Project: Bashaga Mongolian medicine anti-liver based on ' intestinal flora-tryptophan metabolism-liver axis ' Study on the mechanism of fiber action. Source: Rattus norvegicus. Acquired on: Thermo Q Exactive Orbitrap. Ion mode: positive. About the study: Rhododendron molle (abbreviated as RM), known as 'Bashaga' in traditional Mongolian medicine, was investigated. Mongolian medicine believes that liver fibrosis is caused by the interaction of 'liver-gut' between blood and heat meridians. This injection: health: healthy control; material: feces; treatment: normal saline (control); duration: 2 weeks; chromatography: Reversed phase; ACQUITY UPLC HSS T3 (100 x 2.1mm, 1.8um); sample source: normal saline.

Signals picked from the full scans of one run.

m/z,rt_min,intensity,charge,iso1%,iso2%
271.2635,1.91,2.1e5,-,-,-
156.9664,1.91,2.1e5,-,-,-
102.9709,1.91,1.8e5,-,-,-
113.0602,1.91,1.7e5,-,-,-
198.9783,1.91,1.7e5,-,-,-
257.2479,1.91,1.6e5,-,-,-
167.9671,1.91,1.6e5,-,-,-
153.0548,1.91,1.4e5,-,-,-
243.8999,1.91,1.4e5,-,-,-
164.0344,1.91,1.4e5,-,-,-
180.0693,1.91,1.3e5,-,-,-
235.9602,1.91,1.3e5,-,-,-
324.2171,1.91,1.2e5,-,-,-
143.9748,1.91,1.2e5,-,-,-
132.9750,1.91,1.1e5,-,-,-
127.0757,1.91,1.0e5,-,-,-
137.9644,1.95,4.4e5,-,-,-
216.0982,1.95,2.0e5,-,-,-
311.0064,1.95,1.6e5,-,-,-
153.0913,1.95,1.2e5,-,-,-
379.1213,1.95,1.2e5,-,-,-
117.9352,1.95,1.1e5,-,-,-
125.0237,1.95,1.1e5,-,-,-
121.0652,1.95,1.1e5,-,-,-
233.0635,1.95,1.0e5,-,-,-
219.0979,1.98,7.6e5,-,-,-
188.1033,1.98,4.9e5,-,-,-
172.1083,1.98,4.5e5,-,-,-
205.0863,1.98,3.3e5,-,-,-
140.0822,1.98,3.3e5,-,-,-
116.9666,1.98,2.5e5,-,-,-
156.9752,1.98,1.5e5,-,-,-
161.0964,1.98,1.5e5,-,-,-
129.0662,1.98,1.0e5,-,-,-
102.9487,1.98,1.0e5,-,-,-
224.1397,2.02,5.0e5,-,-,-
212.1132,2.02,4.2e5,-,-,-
119.9514,2.02,2.9e5,-,-,-
153.9562,2.02,2.8e5,-,-,-
148.0428,2.02,1.7e5,-,-,-
200.0920,2.02,1.3e5,-,-,-
162.0763,2.05,1.0e6,-,-,-
135.9457,2.05,8.3e5,-,-,-
125.9614,2.05,7.8e5,-,-,-
305.8998,2.05,7.6e5,-,-,-
158.9724,2.05,5.9e5,-,-,-
246.1448,2.05,5.5e5,-,-,-
262.9852,2.05,4.4e5,-,-,-
163.9404,2.05,2.7e5,-,-,-
201.9723,2.05,2.7e5,-,-,-
130.0978,2.05,2.4e5,-,-,-
277.1034,2.05,2.1e5,-,-,-
121.0289,2.05,1.7e5,-,-,-
162.1127,2.08,1.5e6,-,-,-
169.9902,2.08,6.1e5,-,-,-
322.1499,2.08,5.5e5,-,-,-
173.0925,2.08,5.4e5,-,-,-
241.9749,2.08,4.7e5,-,-,-
203.1142,2.08,4.6e5,-,-,-
361.0784,2.08,3.2e5,-,-,-
325.1134,2.08,2.9e5,-,-,-
259.9855,2.08,2.4e5,-,-,-
310.1498,2.08,2.2e5,-,-,-
274.1877,2.08,2.1e5,-,-,-
185.0924,2.08,2.0e5,-,-,-
272.1720,2.08,1.6e5,-,-,-
190.0170,2.08,1.6e5,-,-,-
271.0464,2.08,1.5e5,-,-,-
469.0646,2.08,1.4e5,-,-,-
209.1286,2.08,1.3e5,-,-,-
283.1493,2.08,1.3e5,-,-,-
249.0064,2.08,1.3e5,-,-,-
198.1128,2.08,1.1e5,-,-,-
335.1452,2.08,1.1e5,-,-,-
204.1234,2.12,1.5e6,-,-,-
152.0709,2.12,1.3e6,-,-,-
266.1601,2.12,1.3e6,-,-,-
144.1022,2.12,1.2e6,-,-,-
280.1394,2.12,1.2e6,-,-,-
219.1343,2.12,1.1e6,-,-,-
192.1598,2.12,1.1e6,-,-,-
315.1553,2.12,1.0e6,-,-,-
285.1448,2.12,9.2e5,1,17,-
209.0560,2.12,9.2e5,-,-,-
189.1236,2.12,9.1e5,-,-,-
154.0865,2.12,9.1e5,-,-,-
217.1300,2.12,9.1e5,-,-,-
218.1389,2.12,8.9e5,-,-,-
262.1288,2.12,8.5e5,-,-,-
234.1339,2.12,8.3e5,-,-,-
258.1087,2.12,8.1e5,-,-,-
230.1139,2.12,7.5e5,-,-,-
146.1542,2.12,7.4e5,-,-,-
186.1128,2.12,7.3e5,-,-,-
233.1135,2.12,7.1e5,-,-,-
160.0971,2.12,6.4e5,-,-,-
288.1444,2.12,6.3e5,-,-,-
303.9575,2.12,6.3e5,-,-,-
250.1287,2.12,6.3e5,-,-,-
222.0876,2.12,5.9e5,-,-,-
245.0772,2.12,5.8e5,-,-,-
154.0501,2.12,5.8e5,-,-,-
336.1656,2.12,5.6e5,-,-,-
206.1030,2.12,5.5e5,-,-,-
119.0357,2.12,5.5e5,-,-,-
157.0975,2.12,5.2e5,-,-,-
170.0814,2.12,5.2e5,-,-,-
201.1237,2.12,4.8e5,-,-,-
216.1234,2.12,4.8e5,-,-,-
104.0712,2.12,4.7e5,-,-,-
232.1183,2.12,4.7e5,-,-,-
305.1347,2.12,4.5e5,-,-,-
306.1545,2.12,4.3e5,-,-,-
115.0508,2.12,4.2e5,-,-,-
204.0442,2.12,4.2e5,-,-,-
308.1275,2.12,4.2e5,-,-,-
244.0931,2.12,4.1e5,-,-,-
146.0926,2.12,4.1e5,-,-,-
176.0920,2.12,4.0e5,-,-,-
182.0815,2.12,4.0e5,-,-,-
159.1131,2.12,3.9e5,-,-,-
210.0764,2.12,3.9e5,-,-,-
248.1495,2.12,3.8e5,-,-,-
158.1180,2.12,3.7e5,-,-,-
245.1498,2.12,3.7e5,-,-,-
132.1135,2.12,3.6e5,-,-,-
203.1029,2.12,3.5e5,-,-,-
180.0770,2.12,3.4e5,-,-,-
320.1454,2.12,3.4e5,-,-,-
301.1508,2.12,3.3e5,-,-,-
347.0175,2.12,3.0e5,-,-,-
236.1496,2.12,3.0e5,-,-,-
213.1235,2.12,3.0e5,-,-,-
274.1400,2.12,2.8e5,-,-,-
202.1077,2.12,2.8e5,-,-,-
199.1194,2.12,2.7e5,-,-,-
196.0608,2.12,2.7e5,-,-,-
192.1234,2.12,2.6e5,-,-,-
212.0556,2.12,2.4e5,-,-,-
363.1401,2.12,2.4e5,-,-,-
224.1145,2.12,2.3e5,-,-,-
256.0817,2.12,2.3e5,-,-,-
371.1818,2.12,2.3e5,-,-,-
201.0873,2.12,2.2e5,-,-,-
259.1293,2.12,2.1e5,-,-,-
258.1340,2.12,2.0e5,-,-,-
128.0822,2.12,2.0e5,-,-,-
272.1243,2.12,2.0e5,-,-,-
179.0454,2.12,1.9e5,-,-,-
333.1658,2.12,1.8e5,-,-,-
112.0398,2.12,1.8e5,-,-,-
256.1296,2.12,1.8e5,-,-,-
244.1182,2.12,1.8e5,-,-,-
183.0767,2.12,1.6e5,-,-,-
204.9798,2.12,1.6e5,-,-,-
366.1765,2.12,1.5e5,-,-,-
164.0709,2.12,1.5e5,-,-,-
115.0758,2.12,1.5e5,-,-,-
291.1188,2.12,1.5e5,-,-,-
263.1603,2.12,1.4e5,-,-,-
109.1017,2.12,1.4e5,-,-,-
273.1084,2.12,1.3e5,-,-,-
292.1505,2.12,1.3e5,-,-,-
271.1292,2.12,1.3e5,-,-,-
138.0916,2.12,1.2e5,-,-,-
184.9647,2.16,1.3e6,-,-,-
195.1131,2.16,1.2e6,-,-,-
225.9912,2.16,1.2e6,-,-,-
230.9702,2.16,1.1e6,-,-,-
156.1022,2.16,1.0e6,-,-,-
202.9753,2.16,9.1e5,-,-,-
307.1503,2.16,7.8e5,-,-,-
241.1297,2.16,4.1e5,-,-,-
207.9807,2.16,3.5e5,-,-,-
155.0454,2.16,3.2e5,-,-,-
183.1132,2.16,2.7e5,-,-,-
291.1552,2.16,2.7e5,-,-,-
605.1015,2.16,1.7e5,-,-,-
187.0026,2.16,1.5e5,-,-,-
184.0972,2.16,1.2e5,-,-,-
154.0613,2.19,8.3e5,-,-,-
296.0993,2.19,4.1e5,-,-,-
253.9861,2.19,2.3e5,-,-,-
353.2075,2.19,1.9e5,-,-,-
199.1809,2.19,1.4e5,-,-,-
176.0709,2.19,1.3e5,-,-,-
217.1550,2.19,1.1e5,-,-,-
277.1397,2.23,1.7e6,1,11,-
104.0534,2.23,1.2e6,-,-,-
168.1134,2.23,4.7e5,-,-,-
249.9833,2.23,2.0e5,-,-,-
298.1037,2.23,1.7e5,-,-,-
121.0401,2.26,1.2e6,-,-,-
158.9491,2.26,4.3e5,-,-,-
126.0439,2.26,3.7e5,-,-,-
125.0368,2.26,3.3e5,-,-,-
176.0556,2.26,3.0e5,-,-,-
134.0450,2.26,2.0e5,-,-,-
227.0115,2.26,2.0e5,-,-,-
201.9763,2.26,1.7e5,-,-,-
102.0556,2.26,1.6e5,-,-,-
158.0451,2.26,1.5e5,-,-,-
145.0610,2.26,1.4e5,-,-,-
336.1556,2.30,1.6e6,1,19,-
150.0554,2.30,9.4e5,1,16,-
171.0766,2.30,3.8e5,-,-,-
199.9756,2.30,2.8e5,-,-,-
274.1035,2.30,2.8e5,-,-,-
139.9823,2.30,2.6e5,-,-,-
202.9515,2.30,2.4e5,-,-,-
210.0877,2.30,1.9e5,-,-,-
190.1189,2.30,1.6e5,-,-,-
185.9488,2.30,1.6e5,-,-,-
144.1135,2.30,1.5e5,-,-,-
375.1399,2.30,1.5e5,-,-,-
193.9303,2.30,1.4e5,-,-,-
124.9567,2.30,1.2e5,-,-,-
314.1097,2.30,1.1e5,-,-,-
171.1494,2.34,1.9e6,-,-,-
145.1338,2.34,1.4e6,-,-,-
172.9775,2.34,1.0e6,-,-,-
142.9671,2.34,8.0e5,-,-,-
176.9723,2.34,5.1e5,-,-,-
128.1074,2.34,4.7e5,-,-,-
122.0605,2.34,4.0e5,-,-,-
172.9567,2.34,3.0e5,-,-,-
177.9565,2.34,1.9e5,-,-,-
203.9592,2.34,1.9e5,-,-,-
324.2173,2.34,1.6e5,-,-,-
393.1507,2.34,1.6e5,-,-,-
178.9601,2.34,1.6e5,-,-,-
174.9537,2.34,1.1e5,-,-,-
226.9753,2.34,1.0e5,-,-,-
140.9515,2.37,9.4e5,-,-,-
173.9851,2.37,5.9e5,-,-,-
146.9616,2.37,5.7e5,-,-,-
143.9593,2.40,1.8e6,-,-,-
265.0009,2.40,1.6e6,-,-,-
180.9902,2.40,5.6e5,-,-,-
186.9566,2.40,4.7e5,-,-,-
118.1231,2.40,3.6e5,-,-,-
160.1084,2.43,2.1e6,-,-,-
262.1289,2.43,2.1e6,-,-,-
168.0659,2.43,1.9e6,-,-,-
166.0727,2.43,1.5e6,-,-,-
138.0432,2.43,1.5e6,-,-,-
223.1081,2.43,1.5e6,-,-,-
187.1081,2.43,1.4e6,-,-,-
248.1246,2.43,1.4e6,-,-,-
238.0713,2.43,1.4e6,-,-,-
154.0250,2.43,1.4e6,-,-,-
190.1078,2.43,1.2e6,-,-,-
188.1284,2.43,1.2e6,-,-,-
231.1343,2.43,1.0e6,-,-,-
154.0978,2.43,1.0e6,-,-,-
150.0778,2.43,1.0e6,-,-,-
426.1975,2.43,9.6e5,-,-,-
169.0360,2.43,8.9e5,-,-,-
268.1547,2.43,8.4e5,-,-,-
123.0557,2.43,7.7e5,-,-,-
266.0887,2.43,7.6e5,-,-,-
114.0555,2.43,7.1e5,-,-,-
318.1552,2.43,6.9e5,-,-,-
250.1651,2.43,6.6e5,-,-,-
278.1138,2.43,6.2e5,-,-,-
264.1345,2.43,6.2e5,-,-,-
280.1758,2.43,5.8e5,-,-,-
234.0983,2.43,5.4e5,-,-,-
247.1655,2.43,4.8e5,-,-,-
231.0978,2.43,4.7e5,-,-,-
206.1391,2.43,4.7e5,-,-,-
140.1072,2.43,3.9e5,-,-,-
115.0395,2.43,3.8e5,-,-,-
276.1447,2.43,3.2e5,-,-,-
298.1148,2.43,3.0e5,-,-,-
195.1132,2.47,2.0e6,-,-,-
289.1398,2.47,1.8e6,-,-,-
130.0502,2.47,1.8e6,-,-,-
255.1343,2.47,1.8e6,-,-,-
286.1289,2.47,1.7e6,-,-,-
134.0604,2.47,1.6e6,-,-,-
273.1448,2.47,1.6e6,-,-,-
297.1450,2.47,1.6e6,-,-,-
270.0977,2.47,1.6e6,-,-,-
227.1030,2.47,1.5e6,-,-,-
217.1186,2.47,1.4e6,-,-,-
291.1553,2.47,1.4e6,-,-,-
283.1294,2.47,1.4e6,-,-,-
303.1191,2.47,1.4e6,-,-,-
304.1506,2.47,1.4e6,-,-,-
215.1029,2.47,1.3e6,-,-,-
257.1499,2.47,1.3e6,-,-,-
218.0850,2.47,1.3e6,-,-,-
171.1131,2.47,1.2e6,-,-,-
126.0554,2.47,1.2e6,-,-,-
214.1441,2.47,1.2e6,-,-,-
202.1441,2.47,1.1e6,-,-,-
224.0921,2.47,1.1e6,-,-,-
256.1184,2.47,1.1e6,-,-,-
226.0713,2.47,1.1e6,-,-,-
245.1136,2.47,1.1e6,-,-,-
200.1285,2.47,1.0e6,-,-,-
186.1241,2.47,9.8e5,-,-,-
268.1182,2.47,9.8e5,-,-,-
174.0765,2.47,9.6e5,-,-,-
302.1351,2.47,9.6e5,-,-,-
199.1082,2.47,9.4e5,-,-,-
371.1820,2.47,9.2e5,-,-,-
256.0819,2.47,8.9e5,-,-,-
181.0975,2.47,8.6e5,-,-,-
156.0771,2.47,8.2e5,-,-,-
110.0355,2.47,8.0e5,-,-,-
288.1557,2.47,8.0e5,-,-,-
186.1128,2.47,7.8e5,-,-,-
128.0710,2.47,7.7e5,-,-,-
169.0975,2.47,7.5e5,-,-,-
294.1550,2.47,7.5e5,-,-,-
124.0761,2.47,7.4e5,-,-,-
305.1347,2.47,7.4e5,-,-,-
202.1190,2.47,7.4e5,-,-,-
254.1139,2.47,7.2e5,-,-,-
341.1713,2.47,7.2e5,-,-,-
175.1193,2.47,6.9e5,-,-,-
238.1078,2.47,6.7e5,-,-,-
197.0927,2.47,6.5e5,-,-,-
269.1610,2.47,6.3e5,-,-,-
218.1029,2.47,5.9e5,-,-,-
292.1393,2.47,5.7e5,-,-,-
275.1605,2.47,5.7e5,-,-,-
258.0957,2.47,5.7e5,-,-,-
232.1184,2.47,5.6e5,-,-,-
185.1289,2.47,5.6e5,-,-,-
232.1008,2.47,5.5e5,-,-,-
327.1556,2.47,5.4e5,-,-,-
147.1131,2.47,5.4e5,-,-,-
316.1507,2.47,5.3e5,-,-,-
245.1610,2.47,5.2e5,-,-,-
257.1136,2.47,4.9e5,-,-,-
284.0994,2.47,4.8e5,-,-,-
333.1660,2.47,4.8e5,-,-,-
373.1972,2.47,4.6e5,-,-,-
140.0345,2.47,4.5e5,-,-,-
228.0982,2.47,4.4e5,-,-,-
158.1179,2.47,4.4e5,-,-,-
273.1197,2.47,4.3e5,-,-,-
258.1341,2.47,4.3e5,-,-,-
110.0606,2.47,3.9e5,-,-,-
319.1506,2.47,3.9e5,-,-,-
228.0871,2.47,3.9e5,-,-,-
357.1660,2.47,3.8e5,-,-,-
256.0928,2.47,3.7e5,-,-,-
145.0504,2.47,3.6e5,-,-,-
417.1878,2.47,3.6e5,-,-,-
359.1814,2.47,3.5e5,-,-,-
236.1034,2.47,3.4e5,-,-,-
157.1339,2.47,3.2e5,-,-,-
317.2187,2.47,3.2e5,-,-,-
347.1454,2.47,3.1e5,-,-,-
288.1194,2.47,3.0e5,-,-,-
262.1401,2.47,2.9e5,-,-,-
147.0444,2.50,1.9e6,-,-,-
213.1237,2.50,1.8e6,-,-,-
260.1972,2.50,1.7e6,-,-,-
244.1294,2.50,1.7e6,-,-,-
274.1401,2.50,1.6e6,-,-,-
268.0934,2.50,1.6e6,-,-,-
288.2033,2.50,1.4e6,-,-,-
242.1138,2.50,1.2e6,-,-,-
233.1500,2.50,1.2e6,-,-,-
294.1188,2.50,1.1e6,-,-,-
300.1449,2.50,1.1e6,-,-,-
342.1664,2.50,1.0e6,-,-,-
286.1402,2.50,1.0e6,-,-,-
342.1552,2.50,1.0e6,-,-,-
282.1339,2.50,9.6e5,-,-,-
318.1664,2.50,9.5e5,-,-,-
190.0714,2.50,8.7e5,-,-,-
201.1237,2.50,8.2e5,-,-,-
226.1188,2.50,7.8e5,-,-,-
314.1714,2.50,7.6e5,-,-,-
127.0394,2.50,7.5e5,-,-,-
287.1605,2.50,7.4e5,-,-,-
315.1555,2.50,7.4e5,-,-,-
278.1601,2.50,6.7e5,-,-,-
170.0927,2.50,6.7e5,-,-,-
324.1923,2.50,6.5e5,-,-,-
303.1555,2.50,6.2e5,-,-,-
155.0341,2.50,6.1e5,-,-,-
185.0925,2.50,6.0e5,-,-,-
175.1081,2.50,5.9e5,-,-,-
254.1866,2.50,5.7e5,-,-,-
187.1445,2.50,5.6e5,-,-,-
303.1664,2.50,4.9e5,-,-,-
276.1559,2.50,4.8e5,-,-,-
375.1879,2.50,4.7e5,-,-,-
328.1506,2.50,4.7e5,-,-,-
172.0607,2.50,4.5e5,-,-,-
200.0558,2.50,4.5e5,-,-,-
216.1599,2.50,4.5e5,-,-,-
300.1194,2.50,4.5e5,-,-,-
